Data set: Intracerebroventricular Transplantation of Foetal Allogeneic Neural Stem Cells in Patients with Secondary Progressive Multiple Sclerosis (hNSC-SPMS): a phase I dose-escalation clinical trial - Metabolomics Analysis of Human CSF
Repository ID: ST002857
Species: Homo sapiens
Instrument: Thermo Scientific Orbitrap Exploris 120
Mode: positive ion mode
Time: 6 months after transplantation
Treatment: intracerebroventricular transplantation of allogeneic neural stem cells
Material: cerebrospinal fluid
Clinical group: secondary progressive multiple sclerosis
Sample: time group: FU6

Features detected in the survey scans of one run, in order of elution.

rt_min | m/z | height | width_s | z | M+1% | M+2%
0.86 | 140.9958 | 5.1e4 | 13 | - | - | -
0.86 | 173.9848 | 8.2e4 | 10 | - | - | -
0.87 | 170.9816 | 5.8e4 | 5 | - | - | -
0.87 | 131.9744 | 4.8e5 | 7 | - | - | -
0.87 | 137.9875 | 8.7e4 | 6 | - | - | -
0.87 | 114.9716 | 5.5e4 | 5 | - | - | -
0.89 | 204.1230 | 5.0e5 | 1 | - | - | -
0.89 | 173.0420 | 7.0e5 | 1 | - | - | -
0.89 | 135.0030 | 1.1e5 | 3 | - | - | -
0.89 | 132.5120 | 9.8e4 | 1 | - | - | -
0.89 | 250.9849 | 8.5e4 | 2 | - | - | -
0.89 | 133.0496 | 8.3e4 | 7 | - | - | -
0.89 | 211.0689 | 7.6e4 | 1 | - | - | -
0.89 | 144.0199 | 7.5e4 | 2 | - | - | -
0.89 | 240.9560 | 5.2e4 | 2 | - | - | -
0.89 | 246.0061 | 5.1e4 | 2 | - | - | -
0.90 | 140.9873 | 9.4e4 | 5 | - | - | -
0.90 | 268.9604 | 6.0e4 | 1 | - | - | -
0.90 | 233.9822 | 1.7e5 | 2 | - | - | -
0.90 | 397.0067 | 8.3e4 | 1 | - | - | -
0.91 | 407.0433 | 6.2e5 | 1 | - | - | -
0.91 | 262.1285 | 5.9e5 | 1 | - | - | -
0.91 | 247.1289 | 4.5e5 | 1 | - | - | -
0.91 | 236.9982 | 3.6e5 | 2 | - | - | -
0.91 | 159.0277 | 3.5e5 | 1 | - | - | -
0.91 | 133.0319 | 2.1e5 | 1 | - | - | -
0.91 | 145.5128 | 1.9e5 | 1 | - | - | -
0.91 | 284.1340 | 1.5e5 | 1 | - | - | -
0.91 | 166.0723 | 1.5e5 | 1 | - | - | -
0.91 | 153.4990 | 1.4e5 | 2 | - | - | -
0.91 | 652.9904 | 1.2e5 | 1 | - | - | -
0.91 | 163.1230 | 1.1e5 | 2 | - | - | -
0.91 | 344.9210 | 9.8e4 | 1 | - | - | -
0.91 | 123.0554 | 8.5e4 | 6 | - | - | -
0.91 | 224.1281 | 8.2e4 | 4 | - | - | -
0.91 | 427.0170 | 7.6e4 | 2 | - | - | -
0.91 | 256.0302 | 7.6e4 | 1 | - | - | -
0.91 | 175.0237 | 7.2e5 | 1 | - | - | -
0.91 | 230.9902 | 6.8e5 | 1 | - | - | -
0.91 | 147.0289 | 6.7e5 | 1 | - | - | -
0.91 | 285.9848 | 6.3e5 | 2 | - | - | -
0.91 | 193.0343 | 6.3e5 | 1 | - | - | -
0.91 | 335.9775 | 5.9e5 | 2 | - | - | -
0.91 | 212.0077 | 4.2e5 | 1 | - | - | -
0.91 | 409.0195 | 3.9e5 | 1 | - | - | -
0.91 | 157.0132 | 3.7e5 | 1 | - | - | -
0.91 | 436.9854 | 3.4e5 | 1 | - | - | -
0.91 | 246.9534 | 3.1e5 | 1 | - | - | -
0.91 | 460.9627 | 2.5e5 | 2 | - | - | -
0.91 | 204.0190 | 2.4e5 | 1 | - | - | -
0.91 | 241.1547 | 2.4e5 | 1 | - | - | -
0.91 | 292.9591 | 2.4e5 | 1 | - | - | -
0.91 | 306.9860 | 2.3e5 | 1 | - | - | -
0.91 | 229.1547 | 2.2e5 | 1 | - | - | -
0.91 | 205.0287 | 2.2e5 | 2 | - | - | -
0.91 | 291.9761 | 2.1e5 | 2 | - | - | -
0.91 | 152.0473 | 2.0e5 | 8 | - | - | -
0.91 | 139.0026 | 1.9e5 | 1 | - | - | -
0.91 | 429.0252 | 1.9e5 | 1 | - | - | -
0.91 | 295.9743 | 1.8e5 | 1 | - | - | -
0.91 | 442.9766 | 1.7e5 | 1 | - | - | -
0.91 | 281.2475 | 1.7e5 | 67 | - | - | -
0.91 | 307.0241 | 1.6e5 | 2 | - | - | -
0.91 | 393.9831 | 1.5e5 | 1 | - | - | -
0.91 | 269.9695 | 1.5e5 | 1 | - | - | -
0.91 | 684.9271 | 1.5e5 | 1 | - | - | -
0.91 | 407.0307 | 1.4e5 | 1 | - | - | -
0.91 | 282.9303 | 1.4e5 | 2 | - | - | -
0.91 | 144.4937 | 1.3e5 | 1 | - | - | -
0.91 | 286.9833 | 1.2e5 | 1 | - | - | -
0.91 | 154.5181 | 1.2e5 | 1 | - | - | -
0.91 | 225.9797 | 1.1e5 | 2 | - | - | -
0.91 | 290.9783 | 1.1e5 | 1 | - | - | -
0.91 | 197.9848 | 1.0e5 | 2 | - | - | -
0.91 | 328.9835 | 1.0e5 | 1 | - | - | -
0.91 | 261.0092 | 1.0e5 | 1 | - | - | -
0.91 | 112.0395 | 1.0e5 | 2 | - | - | -
0.91 | 369.3516 | 9.6e4 | 66 | - | - | -
0.91 | 262.9979 | 8.4e4 | 2 | - | - | -
0.91 | 491.8925 | 7.8e4 | 1 | - | - | -
0.91 | 227.9589 | 7.6e4 | 1 | - | - | -
0.91 | 174.0341 | 7.3e4 | 3 | - | - | -
0.91 | 297.9713 | 6.7e4 | 1 | - | - | -
0.91 | 137.5241 | 6.5e4 | 1 | - | - | -
0.91 | 338.9857 | 6.5e4 | 1 | - | - | -
0.91 | 243.9901 | 6.3e4 | 1 | - | - | -
0.91 | 492.9002 | 5.5e4 | 1 | - | - | -
0.91 | 272.0078 | 5.0e4 | 1 | - | - | -
0.92 | 313.2738 | 7.1e5 | 67 | - | - | -
0.92 | 145.0496 | 7.0e5 | 61 | 1 | 8 | 18
0.92 | 119.0857 | 5.2e5 | 62 | - | - | -
0.92 | 121.0649 | 4.1e5 | 59 | - | - | -
0.92 | 373.0981 | 3.1e5 | 67 | - | - | -
0.92 | 250.0380 | 3.1e5 | 2 | - | - | -
0.92 | 178.0994 | 2.4e5 | 1 | - | - | -
0.92 | 391.1110 | 2.3e5 | 1 | - | - | -
0.92 | 113.0348 | 2.3e5 | 1 | - | - | -
0.92 | 405.2386 | 1.9e5 | 81 | - | - | -
0.92 | 375.9962 | 1.4e5 | 1 | - | - | -
0.92 | 245.0768 | 1.3e5 | 1 | - | - | -
0.92 | 117.0548 | 1.2e5 | 55 | - | - | -
0.92 | 115.0391 | 1.1e5 | 57 | - | - | -
0.92 | 291.9877 | 9.4e4 | 2 | - | - | -
0.92 | 275.1238 | 8.1e4 | 1 | - | - | -
0.92 | 201.9558 | 7.9e4 | 3 | - | - | -
0.92 | 98.9845 | 7.7e4 | 8 | - | - | -
0.92 | 101.0599 | 7.1e4 | 3 | - | - | -
0.92 | 135.0805 | 6.9e4 | 33 | - | - | -
0.92 | 98.0602 | 6.8e4 | 2 | - | - | -
0.92 | 166.0071 | 6.0e4 | 1 | - | - | -
0.92 | 96.0446 | 3.4e5 | 1 | - | - | -
0.92 | 74.0600 | 3.0e5 | 2 | - | - | -
0.92 | 136.0758 | 2.3e5 | 2 | - | - | -
0.92 | 133.5148 | 1.8e5 | 2 | - | - | -
0.92 | 260.9724 | 1.6e5 | 1 | - | - | -
0.92 | 162.0761 | 1.5e5 | 2 | - | - | -
0.92 | 229.9746 | 1.4e5 | 2 | - | - | -
0.92 | 108.5177 | 1.1e5 | 2 | - | - | -
0.92 | 171.1128 | 1.0e5 | 3 | - | - | -
0.92 | 668.1775 | 9.4e4 | 30 | - | - | -
0.92 | 123.0441 | 8.5e4 | 1 | - | - | -
0.92 | 119.0294 | 7.0e4 | 6 | - | - | -
0.92 | 240.9871 | 6.9e4 | 3 | - | - | -
0.92 | 271.0012 | 6.3e4 | 2 | - | - | -
0.92 | 355.2844 | 5.6e4 | 59 | - | - | -
0.93 | 261.0581 | 3.7e5 | 5 | - | - | -
0.93 | 219.9665 | 1.6e5 | 3 | - | - | -
0.93 | 389.1119 | 1.4e5 | 66 | - | - | -
0.93 | 667.1770 | 1.2e5 | 66 | - | - | -
0.93 | 184.0581 | 8.0e4 | 2 | - | - | -
0.93 | 508.1887 | 6.1e4 | 42 | - | - | -
0.93 | 169.9773 | 5.1e4 | 14 | - | - | -
0.93 | 132.0656 | 1.4e5 | 3 | - | - | -
0.93 | 154.0475 | 1.2e5 | 2 | - | - | -
0.93 | 169.0972 | 1.2e5 | 3 | - | - | -
0.93 | 229.0683 | 7.9e4 | 1 | - | - | -
0.94 | 314.2771 | 1.6e5 | 66 | - | - | -
0.94 | 203.0526 | 1.0e5 | 5 | - | - | -
0.94 | 449.2941 | 8.4e4 | 29 | - | - | -
0.94 | 86.0601 | 6.8e4 | 4 | - | - | -
0.94 | 205.0641 | 2.7e5 | 2 | - | - | -
0.94 | 353.2663 | 7.8e4 | 16 | - | - | -
0.94 | 90.5070 | 2.1e5 | 4 | - | - | -
0.94 | 229.0319 | 9.0e4 | 4 | - | - | -
0.94 | 327.0799 | 6.9e4 | 5 | - | - | -
0.95 | 305.0979 | 1.7e5 | 3 | - | - | -
0.95 | 595.1375 | 8.9e4 | 63 | - | - | -
0.95 | 191.0550 | 7.6e4 | 3 | - | - | -
0.95 | 448.2907 | 3.2e5 | 49 | - | - | -
0.95 | 301.9958 | 6.1e4 | 6 | - | - | -
0.96 | 98.0161 | 7.1e4 | 3 | - | - | -
0.96 | 298.2458 | 5.3e4 | 27 | - | - | -
0.96 | 332.2877 | 3.1e5 | 66 | - | - | -
0.96 | 178.9749 | 6.0e4 | 17 | - | - | -
0.96 | 261.1310 | 5.8e4 | 7 | - | - | -
0.97 | 223.0636 | 7.3e5 | 68 | - | - | -
0.97 | 372.1005 | 4.1e5 | 66 | - | - | -
0.97 | 126.9721 | 8.9e4 | 46 | - | - | -
0.97 | 160.9699 | 5.1e4 | 49 | - | - | -
0.97 | 190.9875 | 7.4e4 | 10 | - | - | -
0.98 | 172.9770 | 8.0e5 | 11 | - | - | -
0.99 | 143.9590 | 5.4e4 | 17 | - | - | -
0.99 | 224.0632 | 1.2e5 | 67 | - | - | -
1.00 | 463.1308 | 8.1e5 | 63 | - | - | -
1.00 | 101.0600 | 5.6e4 | 1 | - | - | -
1.00 | 343.2116 | 4.0e5 | 81 | - | - | -
1.00 | 120.0809 | 2.6e5 | 3 | - | - | -
1.00 | 119.0293 | 6.4e4 | 2 | - | - | -
1.00 | 168.1019 | 5.0e4 | 7 | - | - | -
1.01 | 90.5071 | 3.0e5 | 5 | - | - | -
1.01 | 537.1498 | 6.6e4 | 65 | - | - | -
1.01 | 267.2683 | 6.2e4 | 50 | - | - | -
1.03 | 359.3157 | 3.3e5 | 67 | - | - | -
1.03 | 594.1584 | 9.5e4 | 61 | - | - | -
1.03 | 119.0294 | 9.4e4 | 3 | - | - | -
1.03 | 87.5057 | 6.5e4 | 3 | - | - | -
1.03 | 269.2475 | 7.0e4 | 53 | - | - | -
1.05 | 197.9848 | 1.3e5 | 6 | - | - | -
1.05 | 141.1023 | 5.2e4 | 7 | - | - | -
1.05 | 129.0547 | 8.6e4 | 54 | - | - | -
1.06 | 90.5260 | 8.4e5 | 54 | - | - | -
1.07 | 299.0618 | 9.7e4 | 59 | - | - | -
1.07 | 129.0660 | 9.4e4 | 9 | - | - | -
1.07 | 391.0913 | 9.2e4 | 56 | - | - | -
1.07 | 173.0784 | 6.7e5 | 6 | 1 | 7 | -
1.07 | 237.2213 | 1.2e5 | 67 | - | - | -
1.07 | 196.1543 | 6.2e4 | 6 | - | - | -
1.07 | 168.0635 | 5.7e4 | 6 | - | - | -
1.08 | 151.0965 | 2.3e5 | 6 | - | - | -
1.08 | 218.1387 | 8.7e4 | 4 | - | - | -
1.09 | 101.0111 | 5.3e4 | 14 | - | - | -
1.10 | 153.0659 | 1.5e5 | 6 | - | - | -
1.10 | 355.0699 | 1.3e5 | 68 | 1 | 28 | -
1.10 | 107.0199 | 1.6e5 | 15 | - | - | -
1.10 | 78.4999 | 5.2e4 | 6 | - | - | -
1.10 | 171.1016 | 5.2e4 | 15 | - | - | -
1.11 | 71.0290 | 6.3e4 | 26 | - | - | -
1.12 | 232.9801 | 3.8e5 | 6 | - | - | -
1.12 | 111.5302 | 5.5e4 | 7 | - | - | -
1.12 | 194.0424 | 6.9e4 | 5 | - | - | -
1.13 | 90.5071 | 3.9e5 | 6 | - | - | -
1.13 | 204.0267 | 1.4e5 | 6 | - | - | -
1.13 | 217.9566 | 8.3e4 | 7 | - | - | -
1.13 | 87.5058 | 5.4e4 | 5 | - | - | -
1.14 | 167.0554 | 1.7e5 | 58 | - | - | -
1.14 | 101.0117 | 6.2e4 | 11 | - | - | -
1.14 | 308.8579 | 5.1e4 | 24 | - | - | -
1.14 | 116.0528 | 2.0e5 | 9 | - | - | -
1.14 | 362.2255 | 7.5e4 | 49 | - | - | -
1.14 | 113.0295 | 6.3e4 | 15 | - | - | -
1.15 | 115.9642 | 1.3e5 | 43 | - | - | -
1.15 | 176.0318 | 5.8e4 | 6 | - | - | -
1.16 | 465.1271 | 1.9e5 | 65 | - | - | -
1.16 | 105.0164 | 5.2e4 | 6 | - | - | -
1.16 | 83.0375 | 7.3e4 | 7 | - | - | -
1.17 | 555.1764 | 9.3e4 | 54 | - | - | -
1.18 | 119.0294 | 8.5e4 | 2 | - | - | -
1.18 | 90.5072 | 3.5e5 | 2 | - | - | -
1.18 | 170.0812 | 5.0e4 | 14 | - | - | -
1.19 | 107.0199 | 1.8e5 | 5 | - | - | -
1.19 | 157.0859 | 8.0e4 | 34 | - | - | -
1.19 | 521.1356 | 7.5e4 | 65 | - | - | -
1.20 | 702.2141 | 6.0e4 | 26 | 1 | 53 | -
1.20 | 81.5206 | 2.9e5 | 46 | - | - | -
1.21 | 119.0293 | 8.7e4 | 1 | - | - | -
1.21 | 341.2687 | 1.1e5 | 57 | - | - | -
1.22 | 98.0161 | 9.7e4 | 3 | - | - | -
1.22 | 90.5077 | 2.4e5 | 2 | - | - | -
1.23 | 119.0294 | 9.8e4 | 2 | - | - | -
1.23 | 96.9610 | 5.6e4 | 49 | - | - | -
1.24 | 68.9935 | 4.7e5 | 23 | - | - | -
1.24 | 234.9471 | 1.7e5 | 40 | - | - | -
1.24 | 147.0553 | 9.8e4 | 4 | - | - | -
1.25 | 629.1957 | 8.5e4 | 54 | - | - | -
1.25 | 556.1730 | 6.3e4 | 37 | - | - | -
1.25 | 119.0294 | 8.9e4 | 2 | - | - | -
1.25 | 115.0173 | 5.6e4 | 28 | - | - | -
1.26 | 83.0856 | 5.5e4 | 26 | - | - | -
1.26 | 211.1329 | 5.2e4 | 55 | - | - | -
1.26 | 130.0080 | 8.7e4 | 47 | - | - | -
1.27 | 89.0109 | 6.0e4 | 34 | - | - | -
1.27 | 303.2530 | 9.8e4 | 28 | - | - | -
1.28 | 100.0114 | 2.9e5 | 55 | - | - | -
1.28 | 98.0161 | 7.3e4 | 4 | - | - | -
1.28 | 234.1319 | 5.0e4 | 8 | - | - | -
1.28 | 239.2370 | 1.5e5 | 55 | - | - | -
1.29 | 143.0396 | 9.7e4 | 38 | - | - | -
1.30 | 90.5071 | 3.6e5 | 2 | - | - | -
1.30 | 107.0199 | 1.6e5 | 10 | - | - | -
1.30 | 129.9790 | 5.9e4 | 51 | - | - | -
1.30 | 119.5174 | 5.3e4 | 21 | - | - | -
1.30 | 119.0294 | 9.2e4 | 2 | - | - | -
1.31 | 90.5071 | 3.1e5 | 2 | - | - | -
1.32 | 98.0162 | 7.8e4 | 3 | - | - | -
1.33 | 101.0963 | 1.5e5 | 55 | - | - | -
1.34 | 297.0825 | 3.7e5 | 67 | - | - | -
1.34 | 119.0294 | 9.7e4 | 2 | - | - | -
1.34 | 172.0185 | 6.0e4 | 26 | - | - | -
1.35 | 117.5302 | 7.6e4 | 12 | - | - | -
1.35 | 156.9660 | 8.5e4 | 39 | - | - | -
1.35 | 344.2149 | 8.2e4 | 66 | - | - | -
1.36 | 148.0185 | 6.1e4 | 33 | - | - | -
1.36 | 367.1501 | 1.1e5 | 13 | - | - | -
1.37 | 120.0237 | 6.3e4 | 26 | - | - | -
1.37 | 125.9864 | 9.6e4 | 53 | - | - | -
1.37 | 176.0134 | 9.0e4 | 43 | - | - | -
1.38 | 186.9809 | 1.2e5 | 42 | - | - | -
1.38 | 263.2370 | 7.3e4 | 52 | - | - | -
1.38 | 173.0808 | 7.2e4 | 11 | - | - | -
1.38 | 282.9104 | 6.3e4 | 34 | - | - | -
1.38 | 630.1924 | 6.2e4 | 43 | - | - | -
1.38 | 91.5048 | 1.4e5 | 42 | - | - | -
1.38 | 157.9738 | 1.1e5 | 51 | - | - | -
1.38 | 98.0161 | 7.9e4 | 4 | - | - | -
1.38 | 162.9981 | 5.1e4 | 13 | - | - | -
1.39 | 79.0179 | 2.1e5 | 51 | - | - | -
1.39 | 262.0922 | 7.7e4 | 11 | - | - | -
1.39 | 112.5197 | 5.1e4 | 3 | - | - | -
1.39 | 171.1016 | 5.9e4 | 3 | - | - | -
1.39 | 140.9618 | 7.2e4 | 28 | - | - | -
1.39 | 234.9566 | 7.1e4 | 44 | - | - | -
1.40 | 119.0294 | 1.1e5 | 3 | - | - | -
1.40 | 360.3190 | 9.2e4 | 59 | - | - | -
1.40 | 282.2792 | 8.3e4 | 29 | - | - | -
1.40 | 185.9833 | 6.0e4 | 39 | - | - | -
1.40 | 181.9882 | 5.8e4 | 28 | - | - | -
1.40 | 161.9696 | 5.9e4 | 56 | - | - | -
1.41 | 745.1545 | 5.7e4 | 55 | - | - | -
1.41 | 257.2475 | 8.5e4 | 47 | - | - | -
1.42 | 158.0029 | 4.1e5 | 51 | - | - | -
1.42 | 101.5090 | 1.4e5 | 43 | - | - | -
1.42 | 265.2526 | 9.8e4 | 58 | - | - | -
1.42 | 173.0807 | 5.8e4 | 2 | - | - | -
1.42 | 227.2006 | 5.0e4 | 45 | - | - | -
1.42 | 464.1304 | 2.7e5 | 62 | - | - | -
1.42 | 113.0294 | 7.1e4 | 5 | - | - | -
1.43 | 154.9669 | 8.1e4 | 52 | - | - | -
1.43 | 296.0380 | 5.7e4 | 46 | - | - | -
1.43 | 87.5058 | 5.4e4 | 13 | - | - | -
1.44 | 283.2632 | 3.7e5 | 58 | - | - | -
1.44 | 193.9300 | 1.1e5 | 44 | - | - | -
1.44 | 99.5313 | 1.0e5 | 48 | - | - | -
1.44 | 171.1014 | 5.2e4 | 2 | - | - | -
1.44 | 70.0125 | 1.4e5 | 41 | - | - | -
1.45 | 113.5280 | 5.9e4 | 16 | - | - | -
1.45 | 114.9716 | 1.1e5 | 39 | - | - | -
1.45 | 142.9591 | 1.0e5 | 38 | - | - | -
1.46 | 304.8915 | 6.8e4 | 25 | - | - | -
1.46 | 234.1319 | 5.4e4 | 7 | - | - | -
1.46 | 276.8967 | 7.8e4 | 33 | - | - | -
1.46 | 173.0807 | 7.5e4 | 3 | - | - | -
1.47 | 119.0293 | 1.0e5 | 3 | - | - | -
1.47 | 100.5101 | 8.1e5 | 61 | - | - | -
1.47 | 120.0809 | 4.2e5 | 13 | - | - | -
1.47 | 97.9690 | 5.9e4 | 46 | - | - | -
1.48 | 107.0199 | 1.7e5 | 4 | - | - | -
1.48 | 86.0064 | 8.3e4 | 34 | - | - | -
1.48 | 256.2352 | 6.9e4 | 58 | - | - | -
1.48 | 171.1015 | 5.3e4 | 1 | - | - | -
1.48 | 120.0890 | 5.3e4 | 59 | - | - | -
1.48 | 174.1277 | 8.7e4 | 67 | - | - | -
1.48 | 225.0604 | 8.3e4 | 62 | - | - | -
1.49 | 480.1574 | 9.9e4 | 55 | 1 | 33 | -
1.49 | 98.0162 | 7.2e4 | 5 | - | - | -
1.49 | 113.0295 | 5.6e4 | 7 | - | - | -
1.49 | 299.0793 | 5.5e4 | 59 | - | - | -
1.50 | 169.0971 | 5.2e4 | 9 | - | - | -
1.51 | 74.0600 | 5.1e4 | 16 | - | - | -
1.52 | 284.2665 | 7.8e4 | 56 | - | - | -
1.52 | 171.9591 | 6.1e4 | 25 | - | - | -
1.52 | 101.0117 | 5.2e4 | 11 | - | - | -
1.52 | 269.1384 | 1.1e5 | 67 | - | - | -
1.53 | 188.0005 | 1.1e5 | 42 | - | - | -
1.53 | 160.9725 | 5.6e4 | 45 | - | - | -
1.53 | 87.5049 | 5.1e4 | 8 | - | - | -
1.54 | 171.1015 | 5.9e4 | 4 | - | - | -
1.54 | 119.0295 | 1.1e5 | 5 | - | - | -
1.55 | 110.0602 | 5.2e4 | 51 | - | - | -
1.56 | 153.9485 | 1.4e5 | 56 | - | - | -
1.56 | 90.5071 | 3.0e5 | 4 | - | - | -
1.56 | 200.9722 | 2.2e5 | 52 | - | - | -
1.56 | 143.9590 | 5.8e4 | 39 | - | - | -
1.57 | 176.9719 | 2.5e5 | 45 | - | - | -
1.57 | 160.9644 | 1.2e5 | 59 | - | - | -
1.57 | 119.0294 | 1.1e5 | 2 | - | - | -
1.57 | 171.9930 | 2.3e5 | 45 | - | - | -
1.57 | 183.9885 | 2.0e5 | 56 | - | - | -
1.57 | 213.0758 | 7.1e4 | 65 | - | - | -
1.57 | 151.9497 | 2.0e5 | 52 | - | - | -
1.57 | 200.0005 | 1.3e5 | 57 | - | - | -
1.57 | 298.0816 | 8.3e4 | 54 | - | - | -
1.57 | 211.9406 | 6.0e4 | 23 | - | - | -
1.58 | 197.0008 | 6.1e4 | 30 | - | - | -
1.58 | 87.5057 | 5.6e4 | 4 | - | - | -
1.59 | 90.5071 | 3.4e5 | 2 | - | - | -
1.59 | 77.0011 | 7.8e4 | 6 | - | - | -
1.59 | 91.0277 | 5.6e4 | 49 | - | - | -
1.61 | 149.9528 | 3.3e5 | 55 | - | - | -
1.61 | 139.9633 | 2.5e5 | 56 | - | - | -
1.61 | 125.0711 | 5.8e4 | 24 | - | - | -
1.61 | 159.9647 | 5.2e4 | 17 | - | - | -
1.61 | 103.0392 | 2.3e5 | 53 | - | - | -
1.61 | 148.9770 | 1.7e5 | 41 | - | - | -
1.61 | 119.0294 | 9.3e4 | 4 | - | - | -
1.61 | 98.0162 | 8.0e4 | 9 | - | - | -
1.61 | 156.0421 | 7.0e4 | 14 | - | - | -
1.61 | 305.8995 | 7.6e4 | 28 | - | - | -
1.62 | 167.9634 | 1.3e5 | 47 | - | - | -
1.62 | 142.9619 | 1.2e5 | 59 | - | - | -
1.62 | 112.9670 | 6.3e4 | 55 | - | - | -
1.62 | 100.0759 | 4.1e5 | 34 | - | - | -
1.62 | 100.0141 | 1.3e5 | 54 | - | - | -
1.62 | 201.9909 | 1.1e5 | 60 | - | - | -
1.63 | 328.9155 | 5.9e4 | 32 | - | - | -
1.63 | 204.9668 | 5.4e4 | 14 | - | - | -
1.63 | 87.0806 | 2.0e5 | 51 | - | - | -
1.63 | 130.9665 | 1.9e5 | 42 | - | - | -
1.63 | 441.1886 | 8.6e4 | 33 | - | - | -
1.63 | 331.9153 | 5.6e4 | 31 | - | - | -
1.63 | 101.0198 | 5.2e4 | 36 | - | - | -
1.64 | 90.5072 | 2.7e5 | 2 | - | - | -
1.65 | 149.0449 | 1.0e5 | 56 | - | - | -
1.66 | 119.0295 | 1.0e5 | 5 | - | - | -
1.66 | 466.1276 | 5.5e4 | 55 | - | - | -
1.67 | 333.0474 | 5.8e4 | 2 | - | - | -
1.68 | 101.0117 | 5.7e4 | 7 | - | - | -
1.69 | 173.0808 | 6.7e4 | 12 | - | - | -
1.69 | 99.0443 | 1.2e5 | 56 | - | - | -
1.70 | 255.2319 | 3.5e5 | 81 | - | - | -
1.70 | 215.0162 | 1.4e5 | 6 | - | - | -
1.70 | 224.0670 | 6.4e4 | 33 | - | - | -
1.70 | 171.1016 | 6.3e4 | 3 | - | - | -
1.70 | 95.0857 | 5.4e4 | 34 | - | - | -
1.70 | 113.0295 | 5.3e4 | 5 | - | - | -
1.71 | 341.3051 | 1.3e5 | 63 | - | - | -
1.71 | 98.0161 | 7.3e4 | 2 | - | - | -
1.71 | 285.2060 | 5.7e4 | 33 | - | - | -
1.71 | 100.0395 | 5.7e4 | 56 | - | - | -
1.71 | 186.9562 | 4.4e5 | 44 | - | - | -
1.71 | 101.0599 | 7.9e4 | 43 | - | - | -
